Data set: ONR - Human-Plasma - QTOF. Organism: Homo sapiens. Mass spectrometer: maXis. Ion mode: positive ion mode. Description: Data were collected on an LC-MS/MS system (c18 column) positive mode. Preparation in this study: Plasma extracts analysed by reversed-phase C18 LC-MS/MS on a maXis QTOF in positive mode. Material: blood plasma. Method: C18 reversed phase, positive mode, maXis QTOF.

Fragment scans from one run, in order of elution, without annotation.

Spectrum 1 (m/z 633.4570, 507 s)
633.457 <100>
519.263 <3>
261.070 <3>
195.100 <3>

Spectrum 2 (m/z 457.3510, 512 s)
457.352 <100>
343.224 <19>
345.239 <6>
344.229 <2>
123.042 <2>
80.949 <2>

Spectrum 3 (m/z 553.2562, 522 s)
550.629 <100>
553.258 <71>
551.633 <46>
419.187 <4>
298.349 <4>
80.948 <3>

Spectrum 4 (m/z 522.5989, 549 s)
522.599 <100>
298.345 <6>

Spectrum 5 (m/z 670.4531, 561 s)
670.458 <100>
311.297 <22>
181.082 <7>
139.110 <5>
667.352 <5>
195.101 <5>

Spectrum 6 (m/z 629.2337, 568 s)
331.104 <100>
343.102 <36>
332.106 <22>
629.242 <8>
299.113 <5>
284.822 <3>
344.105 <3>
626.397 <3>
171.016 <2>

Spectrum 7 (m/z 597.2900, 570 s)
579.557 <100>
123.042 <90>
595.384 <82>
209.077 <70>
223.091 <62>
251.087 <55>
594.363 <54>
580.559 <47>
121.067 <47>
131.090 <45>

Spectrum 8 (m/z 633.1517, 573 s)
633.151 <100>
357.068 <10>
358.069 <5>
355.069 <5>
356.073 <4>
373.105 <3>
223.065 <3>
225.064 <3>
359.063 <3>
287.009 <2>

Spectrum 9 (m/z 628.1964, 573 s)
355.070 <100>
223.064 <58>
356.071 <41>
299.063 <39>
285.010 <31>
359.028 <30>
225.044 <28>
357.068 <23>
371.100 <21>
267.000 <19>

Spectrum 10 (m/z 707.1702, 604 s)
707.171 <100>
357.070 <8>
355.068 <7>
356.071 <5>
300.064 <5>
225.056 <4>
431.087 <4>
223.065 <3>
299.063 <3>
373.096 <3>

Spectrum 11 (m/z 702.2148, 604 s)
355.071 <100>
359.028 <39>
299.062 <35>
223.063 <32>
356.071 <27>
285.013 <22>
429.088 <19>
371.102 <18>
357.069 <18>
341.016 <18>

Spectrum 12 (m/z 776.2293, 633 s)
355.070 <100>
359.028 <40>
299.063 <36>
371.103 <34>
223.064 <28>
356.072 <25>
281.053 <24>
429.090 <24>
357.070 <23>
285.009 <19>

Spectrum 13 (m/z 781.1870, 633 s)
781.187 <100>
355.071 <13>
356.071 <11>
357.072 <7>
285.010 <5>
300.066 <5>
373.093 <4>
299.064 <4>
225.041 <4>
301.068 <3>

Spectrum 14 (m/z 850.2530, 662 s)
355.070 <100>
371.101 <49>
356.069 <42>
299.062 <33>
429.090 <25>
359.029 <21>
223.063 <19>
285.013 <16>
300.066 <16>
357.066 <13>

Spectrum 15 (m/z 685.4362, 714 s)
685.436 <100>

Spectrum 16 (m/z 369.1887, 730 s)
181.084 <100>
183.064 <100>
255.118 <98>
209.080 <89>
369.186 <87>
137.058 <82>
237.114 <80>
163.073 <63>
193.083 <56>
123.042 <46>

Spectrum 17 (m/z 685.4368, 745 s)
685.435 <100>
181.087 <15>
123.042 <11>
197.081 <8>
195.099 <7>
211.094 <7>
137.057 <7>
683.630 <6>
683.433 <5>
279.120 <5>

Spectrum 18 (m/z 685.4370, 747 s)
685.436 <100>
237.108 <12>
123.042 <12>
683.635 <9>
223.094 <8>
683.447 <8>
209.084 <7>
137.056 <7>
311.149 <7>
239.088 <6>

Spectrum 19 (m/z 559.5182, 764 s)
559.518 <100>
123.042 <16>
181.083 <9>
137.057 <9>
209.079 <7>
197.080 <7>
158.963 <6>
557.493 <6>
237.107 <6>
255.117 <6>

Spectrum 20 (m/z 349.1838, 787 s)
349.184 <100>
347.169 <19>
184.890 <10>
291.119 <6>
293.132 <6>
80.946 <5>
